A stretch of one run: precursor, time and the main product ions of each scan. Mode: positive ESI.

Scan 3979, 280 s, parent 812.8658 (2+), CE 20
mz: 812.866 | intensity: 100 / mz: 171.078 | intensity: 18 / mz: 814.368 | intensity: 15 / mz: 173.055 | intensity: 14 / mz: 691.823 | intensity: 13 / mz: 286.140 | intensity: 13 / mz: 691.322 | intensity: 9 / mz: 815.380 | intensity: 9 / mz: 672.637 | intensity: 9 / mz: 186.124 | intensity: 8

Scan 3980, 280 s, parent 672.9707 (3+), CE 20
mz: 672.971 | intensity: 100 / mz: 138.056 | intensity: 14 / mz: 898.399 | intensity: 13 / mz: 220.061 | intensity: 13 / mz: 251.119 | intensity: 11 / mz: 432.704 | intensity: 11 / mz: 560.239 | intensity: 10 / mz: 292.103 | intensity: 10 / mz: 565.915 | intensity: 10 / mz: 198.046 | intensity: 10

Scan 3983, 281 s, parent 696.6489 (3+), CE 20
mz: 696.648 | intensity: 100 / mz: 70.065 | intensity: 14 / mz: 84.083 | intensity: 9 / mz: 187.109 | intensity: 9 / mz: 694.654 | intensity: 8 / mz: 274.094 | intensity: 7 / mz: 563.805 | intensity: 6 / mz: 647.329 | intensity: 6 / mz: 698.322 | intensity: 6 / mz: 623.947 | intensity: 6

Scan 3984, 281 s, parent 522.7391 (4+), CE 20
mz: 70.065 | intensity: 100 / mz: 628.278 | intensity: 86 / mz: 628.613 | intensity: 48 / mz: 44.049 | intensity: 31 / mz: 187.108 | intensity: 25 / mz: 605.281 | intensity: 19 / mz: 628.944 | intensity: 17 / mz: 630.291 | intensity: 16 / mz: 155.082 | intensity: 16 / mz: 629.277 | intensity: 14

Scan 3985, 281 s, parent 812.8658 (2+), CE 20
mz: 812.868 | intensity: 100 / mz: 173.055 | intensity: 39 / mz: 1083.488 | intensity: 13 / mz: 691.326 | intensity: 12 / mz: 232.082 | intensity: 12 / mz: 634.291 | intensity: 12 / mz: 186.124 | intensity: 11 / mz: 321.075 | intensity: 10 / mz: 44.049 | intensity: 10 / mz: 783.369 | intensity: 10

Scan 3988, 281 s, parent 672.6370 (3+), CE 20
mz: 672.636 | intensity: 100 / mz: 129.102 | intensity: 16 / mz: 44.049 | intensity: 11 / mz: 545.219 | intensity: 10 / mz: 595.532 | intensity: 10 / mz: 618.263 | intensity: 9 / mz: 666.967 | intensity: 9 / mz: 167.086 | intensity: 7 / mz: 667.459 | intensity: 6 / mz: 898.397 | intensity: 6

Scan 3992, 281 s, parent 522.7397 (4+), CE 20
mz: 70.065 | intensity: 100 / mz: 628.616 | intensity: 51 / mz: 628.277 | intensity: 45 / mz: 629.621 | intensity: 30 / mz: 44.050 | intensity: 30 / mz: 60.043 | intensity: 30 / mz: 628.943 | intensity: 25 / mz: 143.081 | intensity: 23 / mz: 629.958 | intensity: 22 / mz: 629.280 | intensity: 20

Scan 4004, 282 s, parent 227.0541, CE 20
mz: 70.065 | intensity: 100 / mz: 56.049 | intensity: 89 / mz: 70.029 | intensity: 86 / mz: 53.038 | intensity: 72 / mz: 84.079 | intensity: 65 / mz: 45.033 | intensity: 60 / mz: 44.048 | intensity: 54 / mz: 142.087 | intensity: 50 / mz: 80.050 | intensity: 43 / mz: 42.034 | intensity: 35

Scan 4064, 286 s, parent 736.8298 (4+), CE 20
mz: 736.834 | intensity: 100 / mz: 258.109 | intensity: 13 / mz: 704.575 | intensity: 11 / mz: 677.280 | intensity: 11 / mz: 744.326 | intensity: 10 / mz: 204.089 | intensity: 10 / mz: 143.083 | intensity: 10 / mz: 600.867 | intensity: 10 / mz: 370.024 | intensity: 9 / mz: 616.300 | intensity: 9

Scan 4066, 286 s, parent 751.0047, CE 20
mz: 751.004 | intensity: 100 / mz: 70.064 | intensity: 11 / mz: 129.101 | intensity: 8 / mz: 189.086 | intensity: 8 / mz: 138.053 | intensity: 7 / mz: 286.137 | intensity: 7 / mz: 706.339 | intensity: 6 / mz: 283.101 | intensity: 6 / mz: 226.117 | intensity: 5 / mz: 690.747 | intensity: 5

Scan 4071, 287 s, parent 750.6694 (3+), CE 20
mz: 750.669 | intensity: 100 / mz: 189.086 | intensity: 25 / mz: 754.835 | intensity: 20 / mz: 754.328 | intensity: 19 / mz: 84.080 | intensity: 17 / mz: 754.594 | intensity: 14 / mz: 689.311 | intensity: 12 / mz: 226.081 | intensity: 11 / mz: 44.049 | intensity: 11 / mz: 127.085 | intensity: 8

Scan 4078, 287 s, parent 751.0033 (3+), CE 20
mz: 751.003 | intensity: 100 / mz: 226.081 | intensity: 12 / mz: 754.340 | intensity: 12 / mz: 189.086 | intensity: 10 / mz: 754.587 | intensity: 9 / mz: 754.842 | intensity: 7 / mz: 70.065 | intensity: 7 / mz: 129.102 | intensity: 6 / mz: 181.133 | intensity: 6 / mz: 171.075 | intensity: 6

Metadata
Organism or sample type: Homo sapiens
Mass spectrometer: Bruker TIMS tof MS
Material: urine
Extract: FASP residue (concentrate)
Sample: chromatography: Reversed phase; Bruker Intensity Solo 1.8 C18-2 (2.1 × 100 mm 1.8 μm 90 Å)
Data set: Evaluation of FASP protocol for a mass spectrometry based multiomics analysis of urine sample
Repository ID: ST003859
